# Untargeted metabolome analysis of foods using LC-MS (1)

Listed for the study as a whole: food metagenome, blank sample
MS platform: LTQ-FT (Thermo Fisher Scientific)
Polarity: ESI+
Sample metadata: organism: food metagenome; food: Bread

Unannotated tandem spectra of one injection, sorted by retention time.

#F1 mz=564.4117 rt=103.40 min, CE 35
230.8803   35; 341.3801   47; 397.3649   47; 415.3410   102; 497.1614   298; 505.4158   14; 514.7410   69; 515.3569   1000; 546.4649   21.

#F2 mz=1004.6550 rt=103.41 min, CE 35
337.2318   166; 355.3109   99; 491.3943   170; 531.5565   569; 549.4381   107; 597.4617   162; 613.4777   237; 614.9796   193; 615.6182   1000; 653.2951   157; 687.8751   109; 705.3330   128; 723.7021   240; 775.0895   116; 836.0084   112; 916.1698   409; 963.6423   142; 986.6289   536.

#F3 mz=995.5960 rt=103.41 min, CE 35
521.4885   50; 683.5422   428; 684.5742   27; 715.4179   141; 742.4276   21; 825.5793   29; 826.5619   186; 833.6194   149; 834.6489   32; 866.4746   65; 877.6311   18; 879.3927   24; 895.5767   114; 906.5848   41; 907.5938   1000; 921.5157   41; 977.6836   749; 978.7394   88.

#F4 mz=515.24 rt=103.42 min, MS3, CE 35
156.6743   10; 175.1333   19; 300.3080   15; 341.4142   1000; 397.5093   146; 415.2175   155; 415.8473   76; 440.9048   16; 497.2467   220.

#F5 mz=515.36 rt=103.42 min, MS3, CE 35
174.9679   123; 230.9310   141; 341.3611   1000; 397.4142   504; 415.2993   431; 440.8203   21; 441.5834   25; 496.5089   46; 497.2469   980.

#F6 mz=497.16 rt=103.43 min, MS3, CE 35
174.9578   25; 341.4698   42; 395.3878   29; 397.4578   1000.

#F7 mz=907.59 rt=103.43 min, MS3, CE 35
328.5750   11; 405.1695   41; 465.1747   81; 475.1780   16; 521.3604   77; 627.3275   514; 683.5101   1000; 745.6378   177.

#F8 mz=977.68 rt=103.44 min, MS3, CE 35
347.1770   49; 389.3992   28; 433.4703   50; 521.3413   38; 535.3856   23; 641.5106   48; 681.2112   54; 683.5573   1000; 697.4271   748; 699.4887   20; 725.7089   63; 765.7744   129; 815.3839   329; 816.0108   97; 837.7357   169; 887.5804   93; 950.0115   16; 959.8171   42.

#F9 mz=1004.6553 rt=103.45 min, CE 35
337.2441   328; 377.0222   117; 397.1794   140; 459.2103   154; 463.3526   122; 531.6461   602; 560.9414   173; 562.5002   146; 611.8756   138; 613.6069   362; 615.4878   1000; 617.6042   123; 675.4620   122; 759.4088   247; 854.2833   116; 916.3416   695; 986.1776   174; 986.8466   601.

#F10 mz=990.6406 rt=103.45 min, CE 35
328.3995   261; 464.0328   602; 517.5073   315; 546.6062   485; 578.3079   247; 615.4974   414; 635.5941   383; 675.6780   443; 676.4630   416; 681.5716   323; 710.7423   534; 711.5679   347; 725.7354   389; 829.3752   346; 833.0100   279; 881.5322   262; 916.9492   331; 920.9091   1000.

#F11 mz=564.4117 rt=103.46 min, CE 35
231.0517   52; 341.3766   68; 397.4077   20; 415.2855   74; 441.2809   27; 497.2235   323; 505.5528   11; 514.7150   108; 515.3577   1000; 546.5203   14.

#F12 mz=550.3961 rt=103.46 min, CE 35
341.6582   10; 475.4107   15; 497.2324   14; 515.2815   1000; 531.8033   22; 532.8453   167.

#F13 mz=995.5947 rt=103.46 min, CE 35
683.5323   567; 684.4804   47; 714.8192   55; 715.5674   297; 742.4515   114; 825.6074   50; 826.5920   298; 833.5588   140; 865.5873   37; 867.5116   52; 878.1721   40; 883.8286   49; 895.6182   119; 906.8146   141; 907.6675   1000; 921.4779   90; 977.6199   964; 978.5951   145.

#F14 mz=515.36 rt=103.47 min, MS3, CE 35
230.8886   295; 341.4091   685; 358.0638   34; 397.3470   151; 415.2550   1000; 497.2211   646.

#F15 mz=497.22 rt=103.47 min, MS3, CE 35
267.2558   20; 275.2023   55; 307.3745   51; 341.2491   51; 397.3738   1000; 441.5255   89.

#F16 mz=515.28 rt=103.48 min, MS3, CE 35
175.0658   78; 230.8628   247; 267.2610   19; 341.3094   1000; 396.4641   20; 397.3889   315; 415.3535   275; 441.0732   25; 479.4342   42; 497.1199   906; 497.7779   27.

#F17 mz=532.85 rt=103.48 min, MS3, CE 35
405.1051   1000.

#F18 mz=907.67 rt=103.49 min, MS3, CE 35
347.0784   12; 465.6385   120; 627.4781   358; 683.4898   1000; 726.5638   32; 745.4230   89; 795.3139   25.

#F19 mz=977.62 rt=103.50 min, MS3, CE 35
275.0396   22; 365.3583   35; 517.3496   27; 521.5262   94; 535.5282   104; 641.5183   95; 681.4387   92; 683.4064   934; 697.5114   1000; 725.6218   30; 733.7172   23; 765.6166   43; 815.6481   623; 817.4639   33; 837.5048   70; 870.9186   29; 887.6865   33; 959.7226   126.

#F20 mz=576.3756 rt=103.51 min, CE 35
175.1236   15; 229.0509   13; 275.1029   257; 341.3873   21; 441.3005   1000; 557.6295   17; 558.7605   216.

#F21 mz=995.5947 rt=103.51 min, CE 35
521.4206   32; 553.4066   30; 683.5244   532; 699.4824   40; 715.4097   295; 742.4313   114; 825.6317   125; 826.4808   373; 833.5535   146; 855.5381   92; 866.6219   72; 877.5216   36; 895.6788   122; 906.4733   56; 907.6370   974; 921.7280   99; 977.6638   1000; 978.6368   142.

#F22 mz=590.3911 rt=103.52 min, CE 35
175.1959   43; 275.1353   408; 279.1878   33; 341.3259   96; 376.7374   68; 441.3657   1000; 464.0483   32; 499.4512   44; 501.0617   48; 515.3323   59; 540.0899   165; 547.1086   63; 554.4130   48; 558.7379   329; 560.7614   41; 571.1063   33; 572.4800   68; 581.6682   33.

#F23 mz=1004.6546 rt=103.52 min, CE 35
373.4395   425; 491.2361   216; 496.4443   199; 505.1667   438; 530.8749   200; 532.4935   584; 598.5731   203; 614.5010   337; 615.4722   1000; 616.5612   968; 620.3284   326; 706.1961   192; 725.6199   500; 741.6914   401; 834.0679   255; 917.0598   176; 969.9460   429; 987.5706   918.

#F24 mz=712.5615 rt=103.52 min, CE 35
381.3300   534; 383.4052   485; 398.2164   283; 409.3181   988; 435.3702   252; 463.3953   141; 529.4521   515; 536.5726   182; 547.3979   396; 575.4672   1000; 592.6834   312; 645.3720   311; 662.8550   364; 663.6842   634; 676.5582   251; 681.1119   379; 693.6245   247; 694.4473   200.

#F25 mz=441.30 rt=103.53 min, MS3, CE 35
174.9585   82; 267.0474   27; 285.4012   46; 341.3854   1000.

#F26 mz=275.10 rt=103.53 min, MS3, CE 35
100.8705   30; 156.8257   58; 175.0723   1000; 229.1776   363; 257.1295   600.

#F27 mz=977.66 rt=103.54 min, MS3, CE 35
347.2401   27; 433.3994   20; 447.4166   17; 521.2677   116; 537.6010   30; 607.4406   21; 625.4324   25; 641.4675   50; 681.4164   150; 683.5341   841; 697.5229   1000; 699.4676   44; 815.7103   312; 827.5441   25; 837.5856   32; 877.8437   16; 949.7200   20; 959.3140   19.

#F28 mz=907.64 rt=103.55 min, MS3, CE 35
405.3971   40; 465.3287   34; 521.3654   26; 627.4493   853; 683.4709   1000; 745.6056   131.

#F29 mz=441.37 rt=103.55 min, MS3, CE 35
174.9858   112; 267.0950   25; 285.2617   84; 341.3228   1000.

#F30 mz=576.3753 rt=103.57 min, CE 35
175.0350   16; 275.1020   207; 341.2682   16; 441.3046   1000; 557.7795   24; 558.8656   228.
